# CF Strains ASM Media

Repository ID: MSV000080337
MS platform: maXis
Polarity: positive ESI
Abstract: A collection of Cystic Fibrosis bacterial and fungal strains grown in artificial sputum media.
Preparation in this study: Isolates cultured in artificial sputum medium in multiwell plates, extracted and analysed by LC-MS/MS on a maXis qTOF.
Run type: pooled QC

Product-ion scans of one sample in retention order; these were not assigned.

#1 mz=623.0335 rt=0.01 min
269.932   8%
289.942   13%
290.926   9%
292.930   9%
351.963   9%
373.965   10%
393.968   20%
395.970   9%
413.977   26%
415.973   24%
455.987   31%
457.995   13%
475.996   29%
477.991   51%
494.003   9%
532.709   8%
540.008   100%
541.008   18%
542.012   13%
558.018   37%
559.014   20%
623.033   90%

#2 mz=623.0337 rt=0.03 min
125.994   10%
247.931   12%
248.977   10%
271.936   9%
289.948   16%
331.953   17%
352.025   10%
353.957   10%
393.978   10%
396.024   9%
413.977   25%
415.981   17%
455.986   22%
457.986   12%
475.997   33%
477.990   19%
493.997   11%
539.932   8%
540.006   73%
541.011   14%
558.015   45%
623.034   100%

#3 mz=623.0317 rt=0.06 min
269.940   8%
291.943   11%
292.925   12%
331.951   8%
331.979   11%
351.957   10%
391.976   11%
395.966   9%
411.982   10%
415.980   16%
416.955   8%
455.986   21%
475.992   21%
476.993   9%
477.991   50%
478.043   10%
478.987   9%
540.008   77%
541.007   12%
558.021   26%
559.017   9%
623.032   100%

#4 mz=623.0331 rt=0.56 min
147.019   6%
247.945   6%
309.969   6%
331.953   12%
333.948   9%
352.942   9%
353.957   8%
366.709   7%
371.969   11%
393.975   14%
413.977   15%
415.975   15%
433.979   6%
455.988   9%
457.981   10%
475.997   24%
477.996   26%
540.006   100%
541.004   11%
558.020   30%
618.286   7%
623.032   67%

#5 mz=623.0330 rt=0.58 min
142.974   10%
274.932   11%
287.955   12%
290.925   9%
311.951   9%
331.956   22%
333.946   17%
349.966   12%
353.957   10%
393.973   18%
395.971   14%
413.981   23%
415.972   13%
455.986   37%
457.990   10%
476.000   18%
477.993   38%
478.991   11%
540.008   89%
541.013   21%
558.018   24%
623.036   100%

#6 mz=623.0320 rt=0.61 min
125.983   8%
245.940   8%
274.933   13%
287.947   15%
289.952   11%
307.955   10%
331.954   8%
353.953   9%
393.971   17%
413.975   14%
415.868   9%
415.973   21%
455.987   23%
457.975   14%
475.990   28%
476.989   8%
477.994   48%
540.005   100%
541.014   10%
558.016   25%
602.015   10%
623.035   69%

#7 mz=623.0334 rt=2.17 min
157.050   10%
167.950   9%
182.971   11%
229.979   10%
268.992   9%
287.946   11%
289.940   9%
331.954   14%
333.951   12%
351.958   20%
393.971   30%
413.979   22%
414.962   9%
415.968   11%
455.991   24%
457.991   16%
475.989   25%
477.990   42%
540.009   100%
541.007   15%
558.021   28%
623.033   98%

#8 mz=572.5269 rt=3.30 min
195.922   10%
226.029   9%
228.024   12%
247.943   11%
285.178   15%
293.018   36%
293.128   12%
294.020   11%
295.001   10%
301.074   100%
302.076   10%
303.140   10%
317.981   12%
319.081   10%
321.076   13%
401.017   13%
421.906   11%
444.909   10%
451.880   10%
462.831   9%
468.820   11%
547.013   9%

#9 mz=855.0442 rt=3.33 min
72.068   11%
140.018   11%
156.013   15%
207.129   11%
271.028   12%
293.017   53%
314.997   100%
315.103   12%
316.003   31%
330.993   12%
425.081   12%
481.965   12%
515.287   11%
539.928   11%
563.185   14%
597.038   12%
599.006   10%
603.040   11%
617.086   13%
618.994   16%
620.028   13%
620.776   11%

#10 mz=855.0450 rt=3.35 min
114.838   13%
258.150   10%
271.031   20%
288.862   12%
293.015   34%
293.059   13%
293.135   10%
294.014   12%
295.010   10%
310.979   10%
313.165   10%
314.997   100%
315.152   15%
315.997   30%
316.996   11%
582.107   11%
583.960   10%
602.893   12%
615.897   11%
620.010   11%
620.983   10%
807.821   12%

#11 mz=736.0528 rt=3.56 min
107.968   15%
115.041   14%
153.065   13%
209.113   10%
222.095   9%
237.062   14%
321.005   14%
343.904   13%
415.823   9%
442.932   15%
454.736   10%
478.932   10%
526.989   11%
536.782   11%
582.740   14%
591.830   12%
591.893   10%
603.903   10%
604.802   11%
624.783   13%
644.018   100%
646.006   12%

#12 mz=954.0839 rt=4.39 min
192.227   8%
208.961   8%
252.177   13%
264.124   9%
328.841   9%
333.063   100%
333.123   15%
334.066   15%
335.067   9%
349.085   11%
355.045   10%
371.024   8%
387.053   8%
467.817   10%
487.997   10%
510.870   8%
531.004   9%
552.775   9%
606.926   12%
723.087   11%
796.847   10%
852.961   8%

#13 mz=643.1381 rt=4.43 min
131.002   5%
164.927   5%
248.811   4%
266.946   4%
276.879   6%
310.749   5%
312.089   4%
319.142   4%
333.064   100%
334.065   17%
335.066   6%
337.112   4%
385.045   7%
424.990   4%
447.811   4%
498.021   4%
499.926   5%
512.894   4%
524.192   4%
533.003   4%
537.050   5%
547.004   6%

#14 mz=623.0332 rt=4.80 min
149.014   8%
164.928   8%
185.957   9%
206.975   11%
245.937   12%
269.966   9%
270.929   9%
287.952   10%
290.921   11%
331.957   21%
393.974   35%
415.974   14%
434.969   9%
455.989   21%
475.996   16%
477.988   42%
540.007   59%
540.102   9%
541.015   13%
558.018   29%
560.027   8%
623.030   100%

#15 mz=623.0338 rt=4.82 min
123.997   9%
248.980   7%
268.986   7%
269.944   12%
289.940   13%
292.923   9%
331.958   11%
332.946   11%
353.956   8%
362.440   9%
393.970   19%
395.979   7%
413.976   21%
415.978   7%
433.984   8%
456.073   8%
475.992   14%
477.987   18%
487.980   9%
540.006   85%
558.014   23%
623.033   100%

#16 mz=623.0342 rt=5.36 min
125.992   15%
269.998   13%
289.949   24%
311.944   12%
331.960   11%
349.971   12%
353.954   18%
393.972   23%
413.979   16%
415.972   14%
416.023   12%
419.448   11%
456.000   11%
456.983   14%
476.000   23%
477.991   51%
486.690   11%
495.994   13%
540.008   100%
558.016   34%
559.019   12%
623.038   82%

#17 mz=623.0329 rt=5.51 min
269.936   6%
287.949   8%
289.954   7%
322.106   100%
323.109   16%
324.114   11%
331.962   9%
351.962   8%
352.022   7%
393.973   11%
395.968   7%
411.991   10%
413.975   12%
415.974   15%
457.983   9%
475.991   9%
476.109   6%
477.990   11%
540.008   49%
541.016   14%
558.024   13%
623.037   47%

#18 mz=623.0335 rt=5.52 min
125.992   19%
232.988   16%
291.942   15%
322.106   41%
323.110   20%
331.957   18%
351.962   20%
374.651   12%
393.973   42%
394.981   13%
413.978   29%
414.963   14%
415.973   23%
416.962   16%
455.988   47%
475.992   14%
477.992   45%
478.991   18%
540.007   81%
541.009   30%
558.015   50%
623.033   100%

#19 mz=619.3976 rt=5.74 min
79.059   17%
270.922   17%
274.932   17%
331.953   16%
351.956   15%
371.961   16%
393.966   32%
397.953   16%
413.982   37%
415.669   15%
415.971   36%
435.977   15%
455.990   46%
456.981   15%
471.690   15%
475.994   47%
477.989   36%
540.006   100%
541.008   23%
558.017   42%
559.040   19%
619.406   19%

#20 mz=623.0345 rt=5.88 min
287.949   15%
313.362   14%
331.965   27%
336.122   34%
337.135   13%
351.962   16%
353.033   15%
372.979   16%
373.986   19%
394.014   15%
394.976   24%
415.973   21%
455.995   14%
475.997   45%
477.991   56%
478.050   21%
479.058   14%
497.994   13%
540.009   84%
541.006   40%
558.020   45%
623.034   100%

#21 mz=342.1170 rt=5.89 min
95.085   14%
149.012   11%
202.108   12%
221.086   13%
240.071   13%
240.236   12%
250.919   11%
251.035   11%
258.015   11%
268.100   100%
280.118   11%
286.105   11%
294.104   10%
309.090   11%
314.089   13%
316.090   21%
317.043   12%
319.104   15%
328.101   22%
329.101   11%
331.026   10%
340.085   11%

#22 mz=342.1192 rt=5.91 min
185.114   6%
240.070   6%
240.105   5%
262.119   6%
263.895   6%
267.299   5%
268.099   100%
269.103   22%
270.102   6%
286.105   16%
294.097   10%
305.084   7%
306.040   6%
313.224   6%
314.084   18%
316.089   8%
319.098   6%
327.052   6%
328.106   32%
331.069   6%
332.053   5%
334.101   6%

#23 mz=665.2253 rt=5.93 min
111.013   4%
230.135   3%
259.230   5%
314.143   4%
333.112   4%
336.122   25%
336.181   3%
337.122   3%
337.151   6%
344.022   3%
352.094   100%
352.177   4%
353.098   26%
354.095   13%
355.094   3%
382.968   3%
393.019   3%
406.079   4%
450.068   3%
506.963   3%
599.037   3%
630.519   3%

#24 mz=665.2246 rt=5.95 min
214.142   13%
223.163   11%
268.091   11%
275.991   14%
336.124   42%
336.174   14%
337.124   19%
343.123   12%
352.096   100%
353.101   34%
354.103   25%
355.262   11%
368.130   12%
390.093   13%
406.124   13%
446.025   13%
487.794   11%
496.823   11%
505.965   13%
508.105   10%
551.219   14%
579.002   11%

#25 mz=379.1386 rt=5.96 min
182.125   4%
250.969   4%
257.830   5%
268.098   6%
286.119   4%
308.095   5%
314.090   5%
319.096   7%
328.016   5%
328.104   7%
329.108   8%
333.110   15%
333.192   4%
333.907   4%
334.117   5%
335.977   4%
336.122   100%
337.127   14%
338.128   7%
342.119   10%
344.118   4%
346.086   4%

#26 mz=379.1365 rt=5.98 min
98.056   7%
106.031   7%
143.093   7%
184.988   7%
213.038   7%
234.800   7%
268.095   16%
269.123   7%
273.839   7%
276.090   7%
308.093   9%
314.086   16%
319.091   7%
328.100   20%
333.115   10%
335.871   7%
336.122   100%
337.125   31%
342.064   7%
342.115   15%
343.116   8%
363.231   7%

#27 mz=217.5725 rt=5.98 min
98.987   29%
103.007   14%
109.096   19%
129.070   21%
142.962   20%
144.084   22%
149.012   17%
156.080   20%
162.090   16%
163.101   21%
167.079   22%
167.973   14%
181.043   16%
182.893   24%
184.112   100%
184.931   16%
185.125   18%
190.001   17%
190.089   17%
190.915   27%
196.116   17%
212.110   82%

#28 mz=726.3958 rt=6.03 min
167.039   11%
173.990   14%
203.070   11%
208.964   14%
213.169   11%
215.057   10%
332.804   9%
335.693   9%
336.123   100%
337.126   29%
338.131   10%
441.064   13%
446.025   12%
470.737   11%
504.827   10%
574.726   10%
584.964   10%
633.019   13%
636.099   9%
654.855   10%
667.007   10%
667.511   10%

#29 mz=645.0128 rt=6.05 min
101.095   3%
167.011   2%
194.879   3%
268.098   15%
269.142   3%
314.138   31%
314.189   4%
315.137   3%
316.143   2%
331.206   3%
336.121   100%
336.164   4%
337.111   3%
376.974   2%
397.224   2%
452.970   3%
489.975   2%
508.208   4%
547.092   3%
550.985   2%
598.887   3%
601.034   4%

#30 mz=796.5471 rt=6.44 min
149.016   26%
174.148   19%
175.138   20%
184.075   25%
185.082   16%
348.929   17%
375.124   17%
453.080   18%
593.006   16%
600.513   17%
621.172   16%
626.081   23%
627.007   18%
659.324   16%
667.002   17%
675.769   21%
715.070   17%
738.828   20%
747.112   19%
758.457   19%
786.806   22%
796.543   100%

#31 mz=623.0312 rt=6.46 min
102.976   8%
245.939   12%
245.971   9%
341.020   9%
351.959   11%
393.971   9%
407.090   9%
413.979   24%
414.972   8%
415.979   16%
434.965   8%
455.987   21%
459.905   8%
475.997   20%
477.991   42%
478.986   13%
495.991   8%
540.007   56%
541.016   12%
558.014   30%
621.498   9%
623.035   100%

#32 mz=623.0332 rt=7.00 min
125.998   9%
252.929   8%
290.928   13%
309.948   8%
325.099   8%
329.963   8%
331.953   10%
352.941   8%
373.963   11%
394.021   10%
413.976   9%
415.973   15%
433.983   8%
455.993   14%
475.995   24%
477.990   27%
478.991   20%
536.533   8%
540.006   59%
541.019   10%
558.016   27%
623.036   100%

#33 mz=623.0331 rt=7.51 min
158.972   18%
184.078   22%
192.973   16%
246.921   17%
270.031   18%
287.945   38%
329.960   17%
332.944   24%
353.975   17%
391.982   17%
393.978   53%
411.978   18%
412.721   17%
413.984   31%
415.976   33%
455.989   22%
475.998   28%
477.990   66%
540.010   98%
541.012   22%
558.016   46%
623.035   100%

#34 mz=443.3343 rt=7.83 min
137.096   4%
184.080   9%
201.041   11%
223.145   6%
228.137   6%
237.221   7%
311.296   7%
335.169   6%
335.922   7%
341.207   8%
352.390   7%
385.189   6%
388.058   5%
398.211   8%
399.076   8%
443.334   100%

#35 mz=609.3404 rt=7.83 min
86.101   7%
161.099   9%
174.883   7%
178.131   7%
184.070   8%
191.104   7%
227.202   7%
254.816   6%
256.819   7%
263.233   7%
264.037   7%
311.311   6%
317.878   8%
324.257   8%
396.012   7%
425.401   13%
476.724   7%
506.941   6%
537.035   8%
604.851   7%
607.234   7%
609.340   100%

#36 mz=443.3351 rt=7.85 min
95.085   9%
184.074   8%
190.846   10%
238.141   7%
263.201   7%
284.269   9%
293.274   11%
319.102   6%
399.239   7%
413.444   7%
440.296   11%
441.323   8%
443.335   100%

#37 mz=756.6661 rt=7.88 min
51.974   9%
101.071   8%
126.058   8%
130.109   8%
155.014   10%
159.072   9%
184.076   100%
200.101   8%
248.096   8%
315.134   9%
358.120   9%
365.177   9%
389.187   11%
490.166   8%
521.474   8%
526.890   7%
566.553   7%
591.533   10%
617.561   9%
661.592   9%
694.557   8%
725.559   8%

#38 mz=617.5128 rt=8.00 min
137.068   37%
179.149   50%
224.969   42%
245.165   38%
283.258   52%
301.139   63%
309.790   44%
331.963   50%
339.290   37%
368.707   34%
373.965   37%
375.094   45%
413.990   41%
429.321   35%
474.999   41%
475.974   41%
477.983   53%
519.981   44%
540.014   65%
558.010   100%
558.454   43%
617.509   56%

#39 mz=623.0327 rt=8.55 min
183.959   19%
185.946   18%
264.271   32%
265.273   20%
294.256   24%
312.019   21%
333.944   18%
393.975   36%
395.969   19%
413.980   26%
435.969   18%
439.409   19%
450.470   23%
455.991   18%
475.030   23%
475.990   25%
477.994   59%
483.329   20%
540.010   89%
560.024   20%
621.410   37%
623.037   100%

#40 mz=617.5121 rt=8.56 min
117.095   88%
137.066   69%
151.038   64%
159.112   71%
205.046   66%
233.010   58%
247.946   65%
264.275   73%
264.930   61%
281.191   70%
291.935   91%
293.288   60%
295.222   58%
304.259   64%
393.983   82%
438.963   60%
457.980   82%
475.997   62%
540.015   97%
580.531   60%
614.571   73%
617.518   100%

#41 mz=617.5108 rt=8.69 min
111.116   30%
157.085   33%
175.127   29%
184.083   23%
189.139   31%
253.147   30%
271.289   33%
323.267   32%
325.214   25%
330.957   28%
351.962   24%
354.948   31%
372.162   26%
392.043   27%
393.975   25%
413.975   44%
519.736   24%
540.004   100%
541.356   27%
601.498   27%
608.421   26%
615.379   22%

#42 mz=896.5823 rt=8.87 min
159.080   16%
162.080   31%
239.182   16%
301.902   16%
311.256   23%
325.283   25%
393.162   15%
420.299   14%
461.267   17%
561.491   27%
563.506   100%
564.508   61%
588.243   17%
595.240   14%
633.634   14%
666.505   15%
756.559   23%
778.596   15%
780.585   23%
796.516   15%
838.541   14%
896.591   17%

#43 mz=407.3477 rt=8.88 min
86.101   11%
101.061   15%
149.049   10%
165.077   9%
165.095   10%
171.001   7%
184.076   100%
184.883   9%
185.079   13%
207.109   9%
208.212   10%
215.953   14%
246.053   8%
260.243   13%
264.269   45%
265.280   23%
266.881   9%
328.960   8%
369.387   7%
371.250   13%
405.192   10%
405.343   14%

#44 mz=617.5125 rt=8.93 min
97.104   30%
137.068   62%
175.112   46%
184.070   36%
227.133   32%
237.096   51%
271.136   52%
273.133   41%
303.154   38%
340.283   31%
346.964   35%
415.237   36%
415.982   32%
451.288   38%
455.990   41%
490.310   49%
499.224   33%
539.392   32%
540.013   41%
558.031   35%
615.584   31%
617.517   100%

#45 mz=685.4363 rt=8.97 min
115.077   7%
155.014   8%
315.170   8%
323.185   8%
441.219   7%
496.297   9%
497.272   7%
525.440   8%
542.486   9%
546.540   11%
547.479   12%
548.476   14%
553.332   7%
555.058   7%
562.506   8%
569.420   7%
590.806   10%
604.525   9%
609.397   8%
663.271   7%
682.457   7%
685.437   100%

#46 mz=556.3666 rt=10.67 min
177.114   58%
189.066   83%
225.071   59%
236.063   59%
241.843   38%
242.276   67%
284.165   59%
327.214   55%
332.235   67%
466.258   100%
476.300   67%
476.972   65%
530.491   59%
540.468   50%
553.565   42%
553.621   42%
554.374   56%
554.567   71%

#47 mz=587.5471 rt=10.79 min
117.091   11%
135.106   15%
155.071   9%
213.006   10%
226.124   9%
308.294   8%
311.324   10%
332.252   13%
335.245   12%
348.138   12%
363.113   10%
491.053   10%
493.845   9%
495.534   12%
504.245   10%
543.355   10%
583.752   11%
584.495   9%
584.608   18%
585.405   9%
585.579   8%
587.555   100%

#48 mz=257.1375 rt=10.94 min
50.952   8%
89.040   12%
91.056   9%
118.071   10%
129.059   8%
130.068   10%
146.061   45%
147.069   34%
148.065   9%
161.053   11%
167.073   11%
174.053   17%
175.064   100%
176.073   9%
183.095   7%
186.055   26%
187.064   12%
188.071   48%
189.083   9%
200.075   8%
200.115   7%
202.087   16%

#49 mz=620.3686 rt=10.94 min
135.909   24%
264.270   53%
265.271   43%
269.942   33%
282.285   29%
283.265   25%
289.958   30%
296.346   25%
322.281   26%
340.283   27%
362.306   36%
394.270   35%
413.670   29%
477.993   37%
533.393   26%
540.012   100%
558.011   26%
574.365   27%
602.034   25%
617.440   33%
617.483   39%
617.582   37%

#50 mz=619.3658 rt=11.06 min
80.949   40%
109.101   35%
115.088   44%
146.009   43%
248.989   40%
264.270   52%
267.947   64%
269.939   36%
289.945   33%
308.294   37%
363.299   34%
370.151   34%
374.990   45%
382.316   40%
456.999   36%
477.986   68%
540.001   46%
541.009   35%
558.013   48%
615.492   36%
617.504   52%
619.365   100%

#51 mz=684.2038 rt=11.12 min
167.053   63%
221.083   42%
222.084   23%
225.046   42%
226.051   21%
239.092   29%
281.055   22%
287.183   23%
299.062   31%
323.164   20%
341.029   29%
355.074   100%
356.072   67%
356.144   24%
359.032   98%
360.030   84%
361.031   27%
420.999   22%
429.091   95%
430.089   26%
431.088   49%
547.507   21%

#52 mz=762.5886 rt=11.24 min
95.089   9%
99.081   9%
99.116   8%
165.095   10%
177.125   10%
184.075   100%
185.053   8%
185.079   10%
229.157   10%
308.193   7%
464.269   10%
482.276   8%
484.312   7%
497.339   7%
510.426   9%
577.522   10%
643.530   12%
678.527   7%
759.658   7%
760.479   18%
760.591   10%
762.597   33%

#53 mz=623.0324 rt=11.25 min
135.116   46%
252.273   35%
262.252   54%
263.286   34%
264.271   98%
265.270   37%
265.302   39%
351.299   55%
352.285   51%
369.308   46%
455.988   46%
457.999   33%
475.986   35%
477.990   34%
540.005   55%
557.670   34%
558.028   44%
559.023   36%
620.372   67%
621.370   42%
621.423   46%
623.031   100%

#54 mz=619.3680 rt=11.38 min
125.993   26%
134.898   28%
203.940   32%
250.916   24%
262.255   100%
263.254   43%
264.269   47%
280.273   27%
282.279   24%
337.268   36%
393.974   27%
415.972   32%
443.422   26%
490.318   26%
528.483   26%
540.020   36%
558.025   33%
593.504   26%
616.578   35%
617.404   34%
617.572   30%
619.366   83%

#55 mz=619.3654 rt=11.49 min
109.100   26%
125.997   25%
232.991   24%
240.268   27%
252.282   28%
262.257   55%
264.269   100%
283.277   27%
290.066   28%
352.965   41%
413.975   34%
415.832   24%
434.961   26%
446.344   26%
477.986   62%
558.012   30%
604.592   25%
615.580   30%
616.583   40%
617.427   37%
617.609   27%
619.364   93%

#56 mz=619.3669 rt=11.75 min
115.075   23%
117.961   24%
137.073   25%
165.006   32%
252.260   20%
254.297   29%
255.258   19%
282.285   35%
291.942   20%
319.000   19%
351.970   24%
360.230   20%
382.371   21%
455.980   19%
475.294   21%
477.008   22%
540.003   29%
558.018   25%
573.357   32%
583.518   22%
616.584   41%
619.367   100%

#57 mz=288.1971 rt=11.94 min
103.061   10%
105.038   21%
128.052   10%
133.050   19%
146.064   23%
147.070   30%
154.811   10%
158.061   11%
162.054   10%
174.052   10%
175.065   76%
176.069   16%
186.056   100%
187.092   10%
188.072   46%
189.080   21%
200.070   17%
202.089   14%
214.093   10%
245.134   10%
286.182   29%
288.199   87%

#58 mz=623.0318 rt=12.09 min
97.067   52%
115.087   74%
116.077   55%
125.995   63%
159.072   60%
237.217   53%
262.840   58%
288.983   61%
328.953   54%
351.303   78%
352.286   82%
369.312   67%
371.333   96%
378.879   65%
416.959   55%
477.989   69%
540.011   80%
540.088   63%
558.029   96%
619.360   91%
620.375   74%
623.037   100%

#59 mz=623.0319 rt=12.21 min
115.086   53%
203.123   53%
242.290   47%
271.010   53%
301.214   50%
351.300   100%
369.305   79%
455.969   51%
477.783   47%
497.434   46%
540.009   46%
558.988   53%
583.462   68%
585.462   46%
604.601   54%
607.559   58%
619.387   69%
620.358   55%
620.524   48%
621.328   47%
621.500   46%
623.030   82%

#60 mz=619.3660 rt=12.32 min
105.007   20%
137.079   20%
206.983   21%
216.929   23%
227.057   18%
243.126   19%
290.018   22%
306.965   19%
324.382   25%
449.287   19%
456.058   20%
457.981   29%
477.984   41%
478.983   22%
480.790   19%
490.317   18%
558.026   30%
586.006   21%
600.570   23%
615.559   20%
617.434   19%
619.366   100%
